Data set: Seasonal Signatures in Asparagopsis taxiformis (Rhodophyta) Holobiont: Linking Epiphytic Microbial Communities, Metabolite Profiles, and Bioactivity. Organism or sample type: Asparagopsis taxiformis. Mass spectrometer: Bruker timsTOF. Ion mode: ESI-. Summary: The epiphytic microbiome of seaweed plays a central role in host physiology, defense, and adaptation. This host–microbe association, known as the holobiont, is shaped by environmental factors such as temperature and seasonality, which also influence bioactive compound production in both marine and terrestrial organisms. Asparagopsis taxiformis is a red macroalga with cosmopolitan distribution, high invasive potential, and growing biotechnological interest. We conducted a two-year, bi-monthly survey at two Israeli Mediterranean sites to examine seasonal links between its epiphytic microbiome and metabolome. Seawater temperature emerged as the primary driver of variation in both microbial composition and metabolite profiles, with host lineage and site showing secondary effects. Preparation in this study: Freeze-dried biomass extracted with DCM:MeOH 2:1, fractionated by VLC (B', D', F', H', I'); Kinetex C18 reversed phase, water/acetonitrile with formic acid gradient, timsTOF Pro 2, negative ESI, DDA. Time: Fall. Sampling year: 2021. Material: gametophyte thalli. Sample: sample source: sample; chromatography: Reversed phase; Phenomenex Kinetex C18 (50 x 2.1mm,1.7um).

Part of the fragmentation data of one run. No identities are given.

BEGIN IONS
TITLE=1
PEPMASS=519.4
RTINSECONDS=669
473.4 100
474.4 55
475.4 7
457.3 6
519.3 5
424.3 5
377.2 4
END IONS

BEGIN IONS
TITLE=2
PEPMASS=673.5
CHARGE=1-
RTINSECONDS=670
673.5 100
269.2 19
283.3 19
282.3 8
284.3 5
255.2 4
673.5 3
506.8 2
593.3 2
284.3 2
126.9 2
611.4 2
671.5 2
324.3 2
END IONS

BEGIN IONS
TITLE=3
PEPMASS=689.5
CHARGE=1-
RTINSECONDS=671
642.6 100
641.6 81
689.5 55
643.6 27
644.6 13
134.9 7
324.3 7
126.9 6
284.3 5
297.3 5
END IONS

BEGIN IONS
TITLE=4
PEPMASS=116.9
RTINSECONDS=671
116.9 100
100.9 46
END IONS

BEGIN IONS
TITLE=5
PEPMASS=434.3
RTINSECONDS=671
337.3 100
126.9 93
END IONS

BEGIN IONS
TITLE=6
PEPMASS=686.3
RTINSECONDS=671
641.6 100
642.6 37
641.5 10
643.6 6
686.5 5
312.3 4
329.3 4
END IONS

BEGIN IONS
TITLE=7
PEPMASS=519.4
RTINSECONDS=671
473.4 100
474.4 36
475.4 12
387.3 4
END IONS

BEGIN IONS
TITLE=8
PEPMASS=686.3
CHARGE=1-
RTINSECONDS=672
641.6 100
642.6 29
643.6 6
357.3 5
353.3 4
126.9 4
253.2 4
329.3 4
517.3 3
134.9 3
686.5 3
626.6 3
227.2 3
641.7 3
END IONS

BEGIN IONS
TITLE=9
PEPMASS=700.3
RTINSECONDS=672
641.6 100
642.6 30
312.3 5
643.6 1
643.6 1
641.6 1
700.5 1
281.2 1
END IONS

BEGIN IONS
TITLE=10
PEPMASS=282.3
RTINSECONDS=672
282.3 100
END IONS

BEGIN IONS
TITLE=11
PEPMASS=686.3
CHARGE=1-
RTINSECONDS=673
641.6 100
642.6 40
134.9 4
557.5 4
656.5 3
626.6 3
611.0 3
END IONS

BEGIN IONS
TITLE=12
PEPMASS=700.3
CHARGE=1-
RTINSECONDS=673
641.6 100
642.6 29
312.3 4
643.6 2
476.3 2
313.3 1
654.6 1
641.5 1
END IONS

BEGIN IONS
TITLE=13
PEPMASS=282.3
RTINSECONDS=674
265.2 100
END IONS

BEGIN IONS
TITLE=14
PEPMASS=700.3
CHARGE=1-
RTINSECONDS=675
641.6 100
642.6 25
312.3 6
476.3 2
643.6 2
313.3 2
496.3 1
642.9 1
END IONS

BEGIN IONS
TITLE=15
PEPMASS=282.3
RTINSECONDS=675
238.0 100
END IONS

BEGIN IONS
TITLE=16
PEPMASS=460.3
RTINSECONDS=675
138.1 100
460.3 39
END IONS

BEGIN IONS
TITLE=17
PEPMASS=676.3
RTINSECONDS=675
674.5 100
126.9 48
676.5 46
466.5 44
END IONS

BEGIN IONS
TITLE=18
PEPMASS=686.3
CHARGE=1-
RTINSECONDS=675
641.6 100
642.6 23
312.3 6
686.5 3
426.3 3
END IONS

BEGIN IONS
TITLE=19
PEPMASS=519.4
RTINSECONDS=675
473.4 100
474.4 35
457.4 8
475.4 5
126.9 5
END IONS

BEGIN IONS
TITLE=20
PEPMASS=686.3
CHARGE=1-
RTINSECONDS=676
641.6 100
642.6 32
134.9 6
312.3 5
643.6 3
329.3 3
END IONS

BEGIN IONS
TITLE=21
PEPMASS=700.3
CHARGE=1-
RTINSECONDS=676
641.6 100
642.6 33
312.3 9
476.3 3
516.3 2
643.6 2
313.3 2
456.3 1
642.7 1
496.3 1
END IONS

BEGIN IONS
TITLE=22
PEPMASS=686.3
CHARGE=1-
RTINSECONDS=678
641.6 100
642.6 32
312.3 10
626.6 5
476.3 3
134.9 3
641.6 3
456.3 3
END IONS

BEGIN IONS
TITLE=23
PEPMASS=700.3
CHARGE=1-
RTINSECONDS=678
641.6 100
642.6 25
312.3 11
313.3 4
476.3 2
496.3 2
516.3 2
643.6 2
231.6 1
641.7 1
642.5 1
426.3 1
END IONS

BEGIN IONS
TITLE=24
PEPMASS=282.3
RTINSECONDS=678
281.2 100
END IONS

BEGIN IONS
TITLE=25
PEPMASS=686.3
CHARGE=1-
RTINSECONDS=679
641.6 100
642.6 33
312.3 8
642.6 6
126.9 5
134.9 5
641.7 4
686.5 3
END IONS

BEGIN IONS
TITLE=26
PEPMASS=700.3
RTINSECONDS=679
641.6 100
642.6 43
312.3 11
313.3 2
305.0 2
329.3 2
641.5 2
476.3 1
496.3 1
217.0 1
643.6 1
456.3 1
641.8 1
336.4 1
END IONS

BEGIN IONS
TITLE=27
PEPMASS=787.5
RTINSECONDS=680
787.6 100
531.4 60
785.7 54
126.9 30
533.4 24
700.6 21
787.7 18
281.2 17
699.6 16
534.4 15
787.6 14
281.2 13
END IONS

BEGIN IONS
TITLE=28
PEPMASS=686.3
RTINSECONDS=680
641.6 100
642.6 36
312.3 12
134.9 6
643.6 4
197.1 4
313.3 4
END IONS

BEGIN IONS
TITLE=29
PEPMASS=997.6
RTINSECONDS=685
937.6 100
938.6 52
635.4 24
997.6 19
681.4 15
397.1 13
653.4 13
939.6 11
997.5 8
END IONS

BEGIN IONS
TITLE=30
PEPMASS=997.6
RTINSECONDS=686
937.6 100
938.6 48
635.4 19
255.2 15
301.2 15
681.3 14
379.1 13
302.2 13
997.6 13
653.4 11
302.2 10
179.1 10
397.1 8
682.4 8
END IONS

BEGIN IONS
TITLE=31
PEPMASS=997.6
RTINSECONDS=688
937.6 100
938.6 46
301.2 33
681.4 16
939.6 14
379.1 13
397.1 12
126.9 11
997.6 10
302.2 9
699.4 7
255.2 7
125.0 5
173.0 5
END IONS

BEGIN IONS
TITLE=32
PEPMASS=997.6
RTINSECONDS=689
937.6 100
938.6 66
301.2 35
939.6 20
397.1 18
997.6 15
938.6 14
635.4 13
126.9 10
699.3 10
653.4 10
636.4 6
636.4 6
997.4 5
END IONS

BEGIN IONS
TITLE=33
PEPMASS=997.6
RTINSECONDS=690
937.6 100
938.6 45
301.2 26
997.6 13
397.1 11
681.3 10
939.6 9
635.4 9
938.5 7
699.4 7
379.1 7
653.4 6
654.4 6
683.3 5
END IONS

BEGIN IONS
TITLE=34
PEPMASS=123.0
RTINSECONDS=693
123.0 100
END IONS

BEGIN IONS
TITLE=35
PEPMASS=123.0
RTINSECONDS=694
123.0 100
END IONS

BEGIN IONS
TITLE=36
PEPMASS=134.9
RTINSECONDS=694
134.9 100
END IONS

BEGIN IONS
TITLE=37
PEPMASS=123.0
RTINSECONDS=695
123.0 100
END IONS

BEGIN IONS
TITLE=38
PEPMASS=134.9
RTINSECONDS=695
134.9 100
100.9 45
END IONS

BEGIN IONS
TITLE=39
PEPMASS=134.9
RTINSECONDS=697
134.9 100
END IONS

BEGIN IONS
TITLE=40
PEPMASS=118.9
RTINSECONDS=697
118.9 100
101.9 28
100.9 24
END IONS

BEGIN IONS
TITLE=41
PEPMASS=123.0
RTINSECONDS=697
123.0 100
END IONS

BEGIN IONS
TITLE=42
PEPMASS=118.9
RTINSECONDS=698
118.9 100
100.9 8
102.9 6
END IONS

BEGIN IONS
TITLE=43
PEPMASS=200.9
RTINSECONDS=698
200.9 100
101.0 55
END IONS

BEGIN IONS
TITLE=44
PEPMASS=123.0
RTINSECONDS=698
123.0 100
END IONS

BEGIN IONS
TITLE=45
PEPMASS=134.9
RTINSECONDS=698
134.9 100
END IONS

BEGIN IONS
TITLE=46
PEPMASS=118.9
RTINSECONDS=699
118.9 100
101.9 10
100.9 9
END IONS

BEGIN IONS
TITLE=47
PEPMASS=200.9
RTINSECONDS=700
200.9 100
101.0 55
END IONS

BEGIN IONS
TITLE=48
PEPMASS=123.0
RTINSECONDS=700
123.0 100
END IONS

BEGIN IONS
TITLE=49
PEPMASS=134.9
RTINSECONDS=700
134.9 100
END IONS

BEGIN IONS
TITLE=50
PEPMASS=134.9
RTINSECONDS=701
134.9 100
END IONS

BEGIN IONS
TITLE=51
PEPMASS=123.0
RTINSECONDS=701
123.0 100
END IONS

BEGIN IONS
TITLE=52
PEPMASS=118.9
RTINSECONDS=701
118.9 100
100.9 33
END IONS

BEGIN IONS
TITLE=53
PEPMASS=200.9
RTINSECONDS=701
200.9 100
101.0 77
END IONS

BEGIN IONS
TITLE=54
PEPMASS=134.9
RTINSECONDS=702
134.9 100
134.9 13
END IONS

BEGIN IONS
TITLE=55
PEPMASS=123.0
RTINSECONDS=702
123.0 100
END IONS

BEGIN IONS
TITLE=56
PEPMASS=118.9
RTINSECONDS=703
118.9 100
100.9 26
101.9 7
END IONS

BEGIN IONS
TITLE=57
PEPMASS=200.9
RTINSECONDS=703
200.9 100
101.0 70
END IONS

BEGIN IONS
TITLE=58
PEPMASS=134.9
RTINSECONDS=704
134.9 100
END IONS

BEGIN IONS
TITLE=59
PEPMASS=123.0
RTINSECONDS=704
123.0 100
END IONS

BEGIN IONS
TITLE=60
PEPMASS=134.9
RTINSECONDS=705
134.9 100
END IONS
